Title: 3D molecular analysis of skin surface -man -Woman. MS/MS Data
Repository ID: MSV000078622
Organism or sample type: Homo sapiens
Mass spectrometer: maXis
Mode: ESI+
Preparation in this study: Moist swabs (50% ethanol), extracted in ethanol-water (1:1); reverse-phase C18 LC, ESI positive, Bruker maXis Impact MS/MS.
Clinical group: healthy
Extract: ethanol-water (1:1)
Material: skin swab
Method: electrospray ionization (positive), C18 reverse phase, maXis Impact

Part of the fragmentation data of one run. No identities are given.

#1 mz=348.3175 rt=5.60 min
Intense: 109.027 129.070 137.116 160.139 189.151 194.834 195.075 201.167 202.168 211.205 217.152 225.229 227.171 229.019 251.207 291.191 305.113 307.296 309.159 311.181 321.987 329.241 346.215 346.311

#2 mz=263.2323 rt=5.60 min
Moderate: 142.858 171.115 207.104 247.220 | Intense: 106.072 135.092 183.137 198.843 231.069 238.076 243.197 247.173 251.121 261.129 261.221

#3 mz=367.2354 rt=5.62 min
Intense: 87.088 147.109 153.089 189.132 204.150 213.034 239.099 239.170 244.219 245.175 268.263 275.003 275.099 285.140 297.146 304.144 307.183 320.165 323.925 324.979 327.175 333.203 347.257 352.248 365.153 365.190 365.232 365.331

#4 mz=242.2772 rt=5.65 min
Moderate: 203.120 | Intense: 99.079 130.065 131.001 167.155 189.167 192.055 193.802 196.970 197.190 206.089 207.167 208.165 211.118 223.048 240.110

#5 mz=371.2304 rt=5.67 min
Moderate: 80.920 97.105 105.007 109.106 138.963 149.071 152.040 171.104 177.128 184.913 201.046 204.037 221.801 227.060 227.129 252.299 269.301 294.709 315.263 329.141 351.214 362.166 364.092 365.810 369.259 369.359 | Intense: 255.232 268.264

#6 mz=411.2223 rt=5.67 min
Intense: 89.916 110.067 123.040 158.108 170.090 176.051 181.120 195.985 199.062 215.145 223.131 237.223 277.219 295.112 321.955 324.215 327.816 349.300 350.204 369.087 377.125 378.831 391.254 394.186 409.057 409.104 409.201 409.307

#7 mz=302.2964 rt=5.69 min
Faint: 95.087 120.109 189.803 211.066 212.111 221.751 227.240 236.096 240.270 243.091 244.997 256.294 258.225 263.212 266.280 268.244 268.286 283.292 284.341 284.687 286.314 287.352 297.078 300.266 | Moderate: 254.286 282.281 285.296 | Intense: 284.296

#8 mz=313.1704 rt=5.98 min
Moderate: 118.076 139.879 159.126 160.129 189.049 213.185 243.128 268.237 275.194 281.059 | Intense: 91.057 141.000 143.084 160.949 171.013 172.011 175.026 181.109 193.860 209.079 219.036 235.912 257.117 265.717 268.312 298.307 307.174 311.212

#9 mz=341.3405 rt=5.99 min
Moderate: 301.080 | Intense: 82.887 124.082 129.111 153.133 181.125 188.797 205.158 209.891 228.110 240.233 243.184 267.276 268.824 279.226 281.072 282.950 284.190 296.294 297.297 304.077 320.228 321.166 325.187 325.233 334.140 339.289 339.351

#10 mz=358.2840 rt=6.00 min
Moderate: 109.060 142.162 187.019 244.113 268.263 280.161 294.732 298.272 315.181 321.319 327.225 341.231 356.142 | Intense: 103.953 120.937 121.099 233.845 269.244 270.246 275.729 296.292 305.798 324.222 325.258 339.341 340.242 355.151 356.314

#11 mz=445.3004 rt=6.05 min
Intense: 124.084 133.089 146.094 155.092 184.005 188.098 191.101 207.141 211.830 222.970 225.058 231.194 260.134 263.238 266.028 270.968 274.986 279.230 286.145 290.182 364.695 376.162 388.112 393.218 398.192 417.251 425.285 443.241

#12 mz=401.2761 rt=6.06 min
Moderate: 172.996 177.114 213.048 229.040 233.169 241.075 250.154 257.190 282.271 283.261 295.703 298.292 321.176 321.297 339.175 339.294 340.187 390.248 396.155 399.186 399.208 399.313 | Intense: 281.246 296.293 297.305 367.727 399.243 399.362

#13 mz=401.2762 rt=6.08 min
Moderate: 112.994 147.123 172.933 214.028 243.224 245.168 254.107 281.278 283.298 287.318 319.285 343.089 352.423 358.148 399.278 | Intense: 112.078 118.098 137.130 159.083 213.132 242.914 283.265 284.273 296.293 297.290 328.179 366.865 399.700

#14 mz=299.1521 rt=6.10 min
Faint: 143.177 287.288 | Moderate: 207.021 235.998 278.157 279.153 279.266 | Intense: 111.117 143.101 159.131 165.095 173.156 175.147 205.072 216.118 231.123 242.146 257.246 258.244 267.130 273.135 283.275 286.055 293.753 297.241

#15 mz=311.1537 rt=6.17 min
Moderate: 137.155 162.102 221.996 236.962 282.274 309.147 | Intense: 79.940 135.044 146.077 155.063 161.098 170.199 183.080 187.149 269.117 287.939 295.184

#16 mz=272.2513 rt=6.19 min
Moderate: 163.068 200.245 255.288 | Intense: 85.879 105.068 109.106 111.021 126.096 142.119 165.167 179.151 203.829 217.119 217.195 219.115 231.986 235.208 236.741 253.216 254.211 254.246 255.234 256.230 270.319

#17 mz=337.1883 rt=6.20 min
Intense: 98.962 121.072 133.029 135.001 146.940 250.006 255.896 273.236 274.814 292.679 293.207 294.247 295.245 299.159 302.376 315.898 317.215 335.221

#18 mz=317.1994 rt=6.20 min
Faint: 214.940 219.215 224.020 271.196 | Moderate: 109.108 123.117 128.104 133.103 151.115 154.011 165.172 171.000 209.030 213.007 234.228 239.240 251.237 253.121 272.159 272.201 299.090 314.775 | Intense: 315.223

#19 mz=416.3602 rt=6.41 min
Moderate: 123.115 136.924 166.130 171.101 176.135 178.167 207.081 209.148 227.197 231.795 247.986 251.095 252.144 253.222 265.110 274.092 275.161 293.067 316.103 324.329 347.701 373.169 384.744 413.289 414.273 414.351 | Intense: 297.280 298.285

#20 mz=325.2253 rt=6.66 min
Intense: 75.105 78.974 107.004 111.121 123.117 133.091 198.074 226.128 226.805 235.048 237.790 258.241 261.178 265.007 267.263 273.908 277.095 277.211 283.264 285.284 286.290 287.227 293.882 303.290 307.261 317.815 319.243 322.726

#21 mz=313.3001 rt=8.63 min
Intense: 111.117 129.120 141.160 155.187 247.010

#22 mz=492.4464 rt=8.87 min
Moderate: 101.094 117.090 141.163 177.109 193.148 197.221 239.154 255.268 256.268 270.983 282.946 283.164 360.066 369.886 370.407 371.350 383.321 403.705 409.314 425.356 426.361 444.919 446.953 464.351 486.321 | Intense: 313.313 447.403 448.401

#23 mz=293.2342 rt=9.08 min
Faint: 87.090 98.099 99.987 102.063 102.091 107.071 127.084 137.156 140.108 142.911 148.071 157.124 160.182 193.021 226.947 227.964 260.870 271.831 272.711 273.213 274.202 289.732 291.150 | Moderate: 142.124 158.966 161.137 272.195 | Intense: 160.135

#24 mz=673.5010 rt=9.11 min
Moderate: 150.974 226.949 259.119 297.095 309.281 315.007 317.184 382.691 389.181 391.272 500.204 535.944 602.507 609.881 610.402 629.353 630.501 636.497 655.407 657.447 659.484 660.701 669.470 669.998 670.075 670.967 671.643 | Intense: 671.450

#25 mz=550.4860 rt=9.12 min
Moderate: 95.012 127.147 142.944 249.242 255.265 258.283 270.298 287.980 311.792 314.200 390.906 423.233 441.313 446.903 464.335 471.334 481.259 481.380 506.458 525.803 547.412 548.513 | Intense: 197.228 298.345 299.344 313.307 505.447 507.462

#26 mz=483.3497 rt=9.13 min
Moderate: 279.942 337.134 367.987 389.887 413.213 426.231 426.334 442.317 456.083 464.464 | Intense: 191.184 275.178 392.426 441.298 481.349

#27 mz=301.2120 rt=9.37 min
Moderate: 260.173 | Intense: 107.042 112.992 129.020 129.978 131.976 145.071 147.037 171.990 185.011 229.077 287.110

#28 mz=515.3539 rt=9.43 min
Moderate: 144.938 175.036 208.967 315.001 362.920 422.971 442.865 463.285 510.727 | Intense: 142.941 238.758 238.804 242.927 243.949 244.938 270.971 283.195 287.184 294.972 309.990 312.981 320.400 381.089 444.345 512.287 512.398 513.280 513.415

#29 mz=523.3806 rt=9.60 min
Moderate: 457.167 | Intense: 158.016 201.119 265.961 270.245 270.317 271.313 298.266 333.330 385.175 386.316 389.200 389.990 424.310 425.318 429.046 429.322 442.362 453.324 454.295 456.839 461.005 508.471 517.807 519.090 521.268 521.318 521.414

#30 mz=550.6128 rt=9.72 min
Faint: 89.007 142.938 148.141 152.175 208.823 231.747 276.867 282.308 292.962 297.335 298.276 401.940 526.597 529.909 535.471 547.362 547.439 548.327 548.607 548.843 | Moderate: 89.067 296.326 299.350 300.356 481.254 511.275 527.982 | Intense: 298.347

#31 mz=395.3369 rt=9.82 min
Moderate: 158.970 172.097 192.044 198.994 244.851 256.192 258.737 259.916 261.179 274.277 283.255 312.998 314.856 319.115 326.167 329.238 330.234 336.199 337.400 346.708 350.878 355.298 355.354 369.393 393.262 393.331 | Intense: 393.207 393.213

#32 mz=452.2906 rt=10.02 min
Intense: 82.070 99.939 135.013 213.246 214.964 274.182 305.088 313.192 314.313 365.958 381.290 382.302 385.854 386.883 401.222 413.181 435.230 444.315 450.244

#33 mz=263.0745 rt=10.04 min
Moderate: 154.066 205.075 206.083 207.084 261.066 | Intense: 261.129 263.074

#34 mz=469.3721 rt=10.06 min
Moderate: 403.094 467.212 | Intense: 154.969 199.168 226.955 243.126 327.203 361.193 385.135 409.242 444.151 449.224 458.048 463.267 466.319 466.369 467.251 467.317 467.388 467.405 467.411

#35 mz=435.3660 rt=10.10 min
Moderate: 111.058 249.167 252.875 279.230 302.217 320.859 350.215 390.335 420.416 431.005 431.365 433.140 433.177 433.413 | Intense: 187.796 245.147 288.027 304.165 433.256 433.357

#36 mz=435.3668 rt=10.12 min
Moderate: 237.051 430.460 | Intense: 106.945 207.218 214.261 252.985 254.021 329.244 359.365 378.351 389.171 422.512 432.204 432.388 433.127 433.260 433.363

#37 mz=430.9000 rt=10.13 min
Faint: 187.101 215.051 226.035 227.816 227.957 229.181 237.035 268.856 293.070 295.915 312.300 312.342 340.318 357.100 382.132 383.939 410.420 428.359 429.171 | Moderate: 117.073 158.961 228.956 294.933 363.024 393.177 429.228 429.314 | Intense: 226.950
